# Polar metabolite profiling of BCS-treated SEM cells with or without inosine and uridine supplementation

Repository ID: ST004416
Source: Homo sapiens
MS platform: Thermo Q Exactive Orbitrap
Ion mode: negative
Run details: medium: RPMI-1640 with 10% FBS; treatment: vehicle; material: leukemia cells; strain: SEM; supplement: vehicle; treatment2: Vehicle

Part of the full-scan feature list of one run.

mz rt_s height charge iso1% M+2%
393.067 581 1.0e5 - - -
81.046 581 9.5e4 - - -
175.088 582 2.2e5 - - -
549.091 582 1.8e5 - - -
387.041 582 1.6e5 - - -
285.025 582 1.4e5 - - -
143.073 582 8.1e4 - - -
362.053 582 7.8e4 - - -
294.055 582 7.3e4 - - -
203.001 583 2.8e5 - - -
287.041 583 1.4e5 - - -
431.083 583 1.3e5 - - -
148.995 583 7.9e4 - - -
317.032 584 9.5e5 1 12 -
78.959 584 5.2e5 - - -
88.988 584 5.0e5 - - -
309.046 584 4.8e5 - - -
221.031 584 2.8e5 - - -
133.010 584 2.3e5 - - -
172.959 584 2.2e5 - - -
410.987 584 1.8e5 - - -
465.069 584 1.8e5 - - -
367.070 584 1.5e5 - - -
527.069 584 1.3e5 - - -
248.973 584 1.2e5 - - -
349.041 584 9.3e4 - - -
319.048 584 8.6e4 - - -
337.041 585 9.9e5 1 17 -
369.031 585 3.3e5 - - -
407.083 585 3.1e5 - - -
316.036 585 2.4e5 - - -
312.172 585 1.1e5 - - -
515.088 585 1.0e5 - - -
221.061 585 8.2e4 - - -
394.031 586 1.7e6 - - -
376.021 586 1.6e6 - - -
275.021 586 1.3e6 1 11 -
332.031 586 9.5e5 - - -
318.015 586 7.5e5 - - -
305.032 586 7.3e5 - - -
293.051 586 4.6e5 - - -
423.078 586 3.4e5 - - -
274.025 586 2.9e5 - - -
483.080 586 2.0e5 - - -
198.987 586 2.0e5 - - -
159.012 586 1.7e5 - - -
131.017 586 1.4e5 - - -
375.057 586 7.2e4 - - -
383.064 586 7.0e4 - - -
261.042 586 6.9e4 - - -
350.041 588 1.0e6 - - -
362.005 588 5.2e5 - - -
281.051 588 1.7e5 - - -
407.064 588 1.4e5 - - -
491.048 588 1.2e5 - - -
479.048 588 1.2e5 - - -
227.202 588 1.2e5 - - -
179.065 588 1.1e5 - - -
308.992 588 1.1e5 - - -
163.030 588 9.3e4 - - -
525.053 588 9.0e4 - - -
321.063 588 8.5e4 - - -
320.031 588 6.7e4 - - -
348.026 589 1.3e6 - - -
360.026 589 5.5e5 - - -
239.078 589 4.1e5 - - -
279.072 589 2.2e5 - - -
509.059 589 1.8e5 - - -
304.036 589 1.8e5 - - -
451.052 589 1.4e5 - - -
555.065 589 1.3e5 - - -
397.080 589 1.2e5 - - -
866.129 589 9.4e4 - - -
313.004 589 7.7e4 - - -
161.047 590 1.3e6 - - -
168.992 590 9.3e5 - - -
467.084 590 4.3e5 - - -
125.026 590 3.4e5 - - -
321.027 590 3.1e5 - - -
277.037 590 2.4e5 - - -
373.022 590 2.2e5 - - -
140.037 590 1.7e5 - - -
187.026 590 1.7e5 - - -
235.046 590 1.6e5 - - -
221.067 590 1.5e5 - - -
229.036 590 1.4e5 - - -
336.327 590 1.2e5 - - -
520.062 590 1.2e5 - - -
394.042 590 9.9e4 - - -
445.053 590 9.2e4 - - -
119.018 590 9.2e4 - - -
459.078 590 7.8e4 - - -
481.064 591 3.5e5 - - -
291.036 591 2.0e5 - - -
463.053 591 1.8e5 - - -
215.033 591 1.8e5 - - -
421.042 591 1.2e5 - - -
273.073 591 1.0e5 - - -
145.052 591 9.9e4 - - -
132.976 591 8.5e4 - - -
347.002 591 7.3e4 - - -
136.034 592 1.6e6 - - -
365.036 592 1.3e6 1 17 -
521.059 592 4.0e5 - - -
295.885 592 2.9e5 - - -
579.102 592 2.3e5 - - -
201.039 592 2.0e5 - - -
463.072 592 1.8e5 - - -
359.007 592 1.6e5 - - -
388.020 592 1.4e5 - - -
315.016 592 1.4e5 - - -
466.088 592 1.3e5 - - -
564.963 592 1.1e5 - - -
349.058 592 1.0e5 - - -
199.026 592 1.0e5 - - -
249.042 592 8.7e4 - - -
389.017 593 6.5e5 - - -
539.069 593 4.5e5 - - -
461.057 593 4.2e5 - - -
141.021 593 3.0e5 - - -
427.042 593 2.9e5 - - -
395.063 593 2.7e5 - - -
409.032 593 2.7e5 - - -
477.069 593 2.6e5 - - -
259.046 593 2.5e5 - - -
536.057 593 2.1e5 - - -
507.043 593 1.9e5 - - -
451.073 593 9.6e4 - - -
321.046 595 1.3e6 1 12 -
537.053 595 7.3e5 1 16 -
174.014 595 3.1e5 - - -
324.065 595 2.9e5 - - -
166.055 595 2.8e5 - - -
493.064 595 2.5e5 - - -
307.031 595 1.8e5 - - -
417.067 595 1.3e5 - - -
426.982 595 1.2e5 - - -
198.005 595 9.8e4 - - -
362.053 595 8.7e4 - - -
109.042 595 7.4e4 - - -
200.987 596 1.4e5 - - -
153.032 596 1.2e5 - - -
162.050 596 1.1e5 - - -
303.036 597 7.4e5 - - -
275.013 597 2.5e5 - - -
326.974 597 1.7e5 - - -
213.041 597 1.2e5 - - -
197.010 597 1.1e5 - - -
323.062 598 1.6e6 - - -
217.036 598 7.9e5 - - -
289.033 598 2.5e5 - - -
326.188 598 1.3e5 - - -
200.999 598 1.2e5 - - -
149.010 598 1.2e5 - - -
130.089 598 1.0e5 - - -
531.083 599 2.6e5 - - -
310.988 599 2.4e5 - - -
257.030 599 2.1e5 - - -
84.009 599 1.0e5 - - -
459.000 600 4.7e5 - - -
379.088 600 3.2e5 - - -
422.056 600 3.1e5 - - -
178.993 600 1.7e5 - - -
422.999 602 1.1e6 - - -
71.014 602 5.8e5 - - -
598.103 602 3.5e5 - - -
439.054 602 3.4e5 - - -
423.251 602 3.2e5 - - -
74.001 602 2.0e5 - - -
422.992 603 1.5e6 - - -
426.031 603 9.0e5 - - -
273.025 603 4.8e5 - - -
423.260 603 3.8e5 - - -
138.039 603 3.7e5 - - -
452.992 603 3.7e5 - - -
78.959 603 3.0e5 - - -
511.074 603 2.6e5 - - -
135.038 604 1.3e6 - - -
157.013 604 1.1e6 - - -
207.005 604 9.5e5 - - -
135.021 604 7.5e5 - - -
261.025 604 5.8e5 - - -
135.015 604 5.7e5 - - -
207.023 604 5.2e5 - - -
206.936 604 3.9e5 - - -
207.029 604 3.5e5 - - -
88.986 604 3.3e5 - - -
480.982 604 3.3e5 - - -
72.993 605 1.2e6 - - -
534.969 605 1.0e6 1 27 -
602.987 605 3.7e5 - - -
195.052 606 5.3e5 - - -
332.062 606 2.9e5 - - -
249.062 606 2.8e5 - - -
290.007 606 2.2e5 - - -
279.052 607 1.1e6 - - -
351.026 607 2.0e5 - - -
713.505 607 1.7e5 - - -
135.074 608 1.6e6 - - -
228.997 608 1.3e6 - - -
135.024 608 1.2e6 - - -
135.040 608 7.7e5 - - -
105.758 608 4.6e5 - - -
89.006 608 3.4e5 - - -
306.051 608 3.3e5 - - -
207.096 608 3.1e5 - - -
210.023 608 2.9e5 - - -
368.487 608 2.2e5 - - -
101.003 608 2.0e5 - - -
256.236 608 1.8e5 - - -
134.990 610 1.7e6 - - -
282.020 610 7.5e5 - - -
311.062 610 4.8e5 - - -
177.041 610 2.0e5 - - -
263.976 611 1.3e6 - - -
307.048 611 1.1e6 - - -
135.022 611 1.1e6 - - -
424.055 611 7.9e5 - - -
135.041 611 7.7e5 - - -
367.486 611 7.5e5 2 40 -
402.995 611 6.2e5 - - -
423.060 611 6.0e5 - - -
392.903 611 4.6e5 - - -
437.005 611 3.5e5 - - -
423.077 611 3.4e5 - - -
101.005 611 3.1e5 - - -
158.926 611 2.8e5 - - -
86.001 611 2.2e5 - - -
417.041 611 2.1e5 - - -
423.052 612 1.6e6 - - -
423.046 612 1.3e6 - - -
278.056 612 3.5e5 - - -
833.961 612 1.3e5 - - -
87.009 613 1.5e6 - - -
422.792 613 4.3e5 - - -
331.494 613 1.8e5 - - -
81.778 613 1.4e5 - - -
736.984 614 1.1e6 1 70 -
423.247 614 3.3e5 - - -
228.984 614 3.3e5 - - -
587.979 614 3.2e5 - - -
516.973 614 2.8e5 - - -
218.024 614 2.1e5 - - -
183.014 614 1.2e5 - - -
112.989 615 9.1e5 - - -
207.007 615 3.7e5 - - -
174.014 615 2.4e5 - - -
493.064 615 2.0e5 - - -
190.037 615 1.7e5 - - -
87.009 617 1.5e6 - - -
155.000 617 7.8e5 - - -
264.474 617 7.6e5 - - -
78.959 617 5.8e5 - - -
545.968 617 3.3e5 - - -
483.043 617 2.9e5 - - -
394.015 617 2.0e5 - - -
281.463 617 2.0e5 - - -
104.036 617 1.6e5 - - -
84.009 617 1.4e5 - - -
208.986 617 1.2e5 - - -
71.014 618 5.4e5 - - -
135.048 618 4.0e5 - - -
98.967 618 2.1e5 - - -
199.992 618 2.1e5 - - -
263.058 618 1.8e5 - - -
243.015 618 1.7e5 - - -
185.010 618 1.4e5 - - -
345.028 618 1.4e5 - - -
112.005 618 1.2e5 - - -
137.038 619 2.2e5 - - -
188.026 619 1.8e5 - - -
134.049 620 6.8e5 - - -
188.983 620 1.8e5 - - -
530.959 620 1.7e5 - - -
230.000 620 1.4e5 - - -
100.012 620 1.1e5 - - -
293.486 620 9.3e4 - - -
175.036 621 1.3e6 - - -
123.903 621 1.3e5 - - -
406.044 621 1.3e5 - - -
309.046 622 1.4e6 - - -
112.989 622 9.4e5 - - -
135.075 622 5.8e5 - - -
241.012 622 4.8e5 - - -
267.036 622 4.0e5 - - -
132.032 624 1.6e6 - - -
189.022 624 4.7e5 - - -
168.013 624 1.2e5 - - -
207.095 624 1.1e5 - - -
317.015 625 1.4e5 - - -
185.987 625 1.4e5 - - -
291.036 625 1.2e5 - - -
118.024 625 9.5e4 - - -
156.014 625 9.5e4 - - -
128.037 626 1.4e6 - - -
461.057 626 2.4e5 - - -
465.088 626 2.1e5 - - -
109.042 626 1.5e5 - - -
153.994 626 1.0e5 - - -
310.988 627 2.3e5 - - -
175.018 627 2.1e5 - - -
382.039 627 1.4e5 - - -
130.016 627 1.2e5 - - -
111.021 627 1.1e5 - - -
263.041 628 3.3e5 - - -
164.029 628 2.1e5 - - -
221.031 628 1.1e5 - - -
114.021 628 8.0e4 - - -
117.021 629 1.0e6 - - -
422.784 629 2.5e5 - - -
372.003 629 1.9e5 - - -
116.037 629 1.5e5 - - -
174.042 629 1.4e5 - - -
260.992 629 1.3e5 - - -
198.005 629 1.2e5 - - -
229.987 629 9.8e4 - - -
102.020 629 7.1e4 - - -
539.069 631 3.1e5 - - -
557.081 631 2.7e5 - - -
422.975 631 1.7e5 - - -
461.073 631 1.3e5 - - -
363.068 631 1.1e5 - - -
82.030 631 8.2e4 - - -
341.073 632 1.3e6 1 16 -
275.041 632 3.4e5 - - -
467.048 632 2.5e5 - - -
422.966 632 1.7e5 - - -
357.047 632 1.4e5 - - -
118.006 632 1.1e5 - - -
558.113 633 1.3e5 - - -
182.060 633 1.2e5 - - -
116.984 633 8.3e4 - - -
135.074 634 5.6e5 - - -
134.990 634 5.2e5 - - -
335.061 634 1.3e5 - - -
131.000 634 1.2e5 - - -
153.020 634 1.1e5 - - -
185.113 634 9.9e4 - - -
148.995 634 8.0e4 - - -
229.036 634 7.8e4 - - -
114.057 634 7.7e4 - - -
135.026 635 1.0e6 - - -
285.073 635 3.9e5 - - -
169.015 635 1.4e5 - - -
303.083 636 1.1e6 1 11 -
667.024 636 1.8e5 - - -
295.030 636 1.3e5 - - -
555.066 636 1.1e5 - - -
156.003 636 8.9e4 - - -
326.188 636 7.6e4 - - -
236.050 636 6.6e4 - - -
115.078 636 6.5e4 - - -
151.039 637 1.3e5 - - -
139.005 637 1.1e5 - - -
205.036 637 6.2e4 - - -
99.009 639 1.2e6 - - -
149.010 639 3.0e5 - - -
451.073 639 2.2e5 - - -
135.016 639 2.1e5 - - -
423.249 639 1.6e5 - - -
319.012 639 1.5e5 - - -
246.990 639 1.3e5 - - -
96.009 639 1.2e5 - - -
244.971 639 1.1e5 - - -
368.977 639 1.0e5 - - -
139.024 639 1.0e5 - - -
427.029 639 9.1e4 - - -
160.031 639 8.6e4 - - -
197.003 639 8.1e4 - - -
170.995 639 7.7e4 - - -
346.057 639 6.8e4 - - -
284.268 639 6.6e4 - - -
194.997 639 6.2e4 - - -
273.025 639 5.4e4 - - -
235.046 640 6.7e5 - - -
184.987 640 2.3e5 - - -
121.004 640 1.3e5 - - -
481.064 640 1.0e5 - - -
116.008 640 8.7e4 - - -
218.024 640 8.7e4 - - -
206.031 640 8.0e4 - - -
291.016 641 3.1e5 - - -
402.011 641 1.7e5 - - -
259.977 641 1.3e5 - - -
129.032 641 1.2e5 - - -
449.038 642 1.4e5 - - -
153.032 642 1.2e5 - - -
303.016 642 1.0e5 - - -
119.036 642 8.9e4 - - -
385.008 642 8.9e4 - - -
171.031 642 5.2e4 - - -
117.021 643 9.2e5 - - -
112.989 643 7.9e5 - - -
541.085 643 3.2e5 - - -
343.031 643 1.9e5 - - -
178.993 643 1.4e5 - - -
290.020 643 8.2e4 - - -
129.023 643 7.9e4 - - -
395.064 644 3.4e5 - - -
525.053 644 2.6e5 - - -
